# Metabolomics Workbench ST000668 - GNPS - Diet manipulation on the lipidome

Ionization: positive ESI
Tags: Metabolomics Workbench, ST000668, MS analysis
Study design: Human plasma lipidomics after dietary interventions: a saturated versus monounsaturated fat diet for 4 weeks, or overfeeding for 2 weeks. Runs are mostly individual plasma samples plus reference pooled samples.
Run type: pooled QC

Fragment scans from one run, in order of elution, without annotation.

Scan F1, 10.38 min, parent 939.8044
# Ion m/z, rel. int.
59.062, 10
610.868, 5
611.875, 23
612.881, 18
613.887, 6
880.737, 24
880.837, 4
915.330, 5
915.807, 72
916.333, 35
939.807, 100

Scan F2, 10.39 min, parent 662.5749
# Ion m/z, rel. int.
133.103, 19
147.113, 13
241.194, 7
369.348, 100

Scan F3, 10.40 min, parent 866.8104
# Ion m/z, rel. int.
549.484, 69
551.501, 43
575.500, 100
577.515, 40
603.531, 22

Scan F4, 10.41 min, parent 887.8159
# Ion m/z, rel. int.
575.502, 5
587.502, 50
588.505, 38
589.517, 100
590.521, 74
591.533, 18
592.536, 15
599.501, 49
600.506, 38
601.517, 40
602.519, 32
603.535, 4
613.517, 8
614.520, 5
868.847, 9
869.755, 23
869.848, 19
870.759, 34

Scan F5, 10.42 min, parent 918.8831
# Ion m/z, rel. int.
88.114, 35
612.881, 7
613.890, 100
614.894, 100
615.894, 5
887.785, 17
892.826, 18

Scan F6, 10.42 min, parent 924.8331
# Ion m/z, rel. int.
269.226, 4
287.237, 8
313.255, 6
339.289, 9
575.501, 7
577.517, 33
601.518, 12
603.532, 100
613.890, 8
614.894, 8
623.501, 7
625.517, 73
627.533, 16
651.533, 34
907.772, 51
918.843, 9
919.350, 8
921.829, 5

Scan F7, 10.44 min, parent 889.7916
# Ion m/z, rel. int.
265.251, 4
575.499, 96
577.515, 92
601.514, 100
603.529, 14
857.751, 4
889.794, 28

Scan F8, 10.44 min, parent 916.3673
# Ion m/z, rel. int.
610.870, 8
611.877, 100
612.884, 91
613.890, 33
889.794, 6

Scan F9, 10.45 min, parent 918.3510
# Ion m/z, rel. int.
611.878, 7
612.884, 30
613.888, 100
614.897, 25
916.335, 4
918.345, 99

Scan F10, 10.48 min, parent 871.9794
# Ion m/z, rel. int.
135.117, 5
161.130, 4
369.350, 100
370.353, 64
371.359, 45
577.517, 98
673.587, 5
690.609, 31

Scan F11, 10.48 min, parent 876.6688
# Ion m/z, rel. int.
575.502, 27
576.505, 78
577.510, 100
578.520, 69
579.523, 69
601.518, 21
602.521, 79
603.524, 92
604.537, 8
605.539, 9
859.764, 25
873.980, 5

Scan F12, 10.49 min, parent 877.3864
# Ion m/z, rel. int.
575.501, 15
576.506, 54
577.512, 100
578.519, 87
579.524, 63
580.528, 24
601.517, 10
602.521, 49
603.526, 86
604.530, 42
605.540, 7
859.763, 7
860.766, 10

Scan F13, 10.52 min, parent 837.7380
# Ion m/z, rel. int.
537.487, 78
538.491, 39
549.485, 17
550.490, 8
551.503, 19
552.504, 9
563.503, 100
564.506, 53
565.516, 9
566.521, 4
577.518, 54
578.521, 31
591.534, 10
592.536, 6

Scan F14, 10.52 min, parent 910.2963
# Ion m/z, rel. int.
577.517, 9
599.501, 20
601.516, 100
603.531, 75
605.546, 6
627.531, 11
883.765, 8
900.793, 4
910.298, 4

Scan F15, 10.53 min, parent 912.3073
# Ion m/z, rel. int.
577.517, 6
591.530, 6
599.499, 15
601.516, 100
603.533, 71
605.546, 6
606.845, 5
607.852, 14
608.858, 14
609.863, 14
610.868, 9
611.873, 6
612.882, 5
627.533, 9
883.765, 7
910.298, 15
910.785, 6
912.310, 62

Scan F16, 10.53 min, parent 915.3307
# Ion m/z, rel. int.
591.531, 2
599.501, 1
601.517, 9
603.531, 6
607.853, 3
608.857, 3
609.864, 5
610.870, 29
611.878, 30
612.883, 17
613.887, 6
910.298, 2
912.309, 11
912.795, 6
915.327, 100

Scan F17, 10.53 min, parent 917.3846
# Ion m/z, rel. int.
610.869, 11
611.876, 19
612.881, 100
613.888, 64
614.892, 5
915.328, 20

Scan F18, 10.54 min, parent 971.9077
# Ion m/z, rel. int.
88.114, 38
603.531, 12
605.549, 9
649.514, 5
651.528, 8
917.344, 6
933.783, 8
941.828, 4
950.811, 100

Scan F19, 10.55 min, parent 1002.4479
# Ion m/z, rel. int.
102.128, 15
603.533, 5
950.813, 47
970.876, 69
971.877, 100
984.886, 76
985.407, 6
1002.443, 50

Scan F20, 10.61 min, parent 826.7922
# Ion m/z, rel. int.
523.471, 12
524.474, 5
525.476, 4
551.502, 100
552.505, 40
553.508, 47
579.533, 8
824.768, 40

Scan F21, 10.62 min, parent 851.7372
# Ion m/z, rel. int.
549.486, 6
550.489, 10
551.500, 67
552.503, 77
577.515, 95
578.519, 100
580.534, 4
606.552, 6

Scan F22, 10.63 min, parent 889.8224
# Ion m/z, rel. int.
575.500, 12
576.505, 9
577.518, 6
578.517, 7
589.517, 100
590.520, 65
591.532, 70
592.535, 46
601.516, 64
602.520, 45
603.532, 25
604.535, 17
615.531, 15
616.535, 11
870.858, 17
871.768, 6
871.860, 33
872.772, 10

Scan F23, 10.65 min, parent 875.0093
# Ion m/z, rel. int.
369.351, 100
575.501, 50
577.517, 49
601.517, 51
603.536, 6
690.612, 9
695.569, 41
857.751, 6

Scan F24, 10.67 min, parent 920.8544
# Ion m/z, rel. int.
88.113, 26
592.536, 7
593.538, 8
604.533, 4
605.541, 4
881.753, 87
892.816, 46
920.858, 100

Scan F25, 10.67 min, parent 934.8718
# Ion m/z, rel. int.
102.128, 17
881.752, 41
892.814, 20
920.859, 100
934.874, 55

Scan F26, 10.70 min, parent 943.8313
# Ion m/z, rel. int.
59.063, 6
601.515, 26
603.530, 100
605.546, 26
618.549, 6
629.546, 4
917.822, 67
943.838, 46

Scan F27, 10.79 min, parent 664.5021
# Ion m/z, rel. int.
147.116, 11
161.132, 11
175.147, 6
215.178, 5
369.350, 100

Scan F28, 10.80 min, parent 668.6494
# Ion m/z, rel. int.
369.350, 39
370.354, 100
371.357, 70

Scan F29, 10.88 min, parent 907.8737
# Ion m/z, rel. int.
577.516, 16
578.521, 35
579.525, 19
580.534, 15
581.539, 13
603.533, 5
604.537, 25
605.542, 59
606.549, 88
607.557, 100
608.561, 73
609.571, 6
610.572, 5
633.576, 12
634.582, 20
880.819, 38
890.809, 5

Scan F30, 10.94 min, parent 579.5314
# Ion m/z, rel. int.
149.023, 100
167.033, 12
191.070, 4
279.160, 5
391.284, 14
579.536, 85
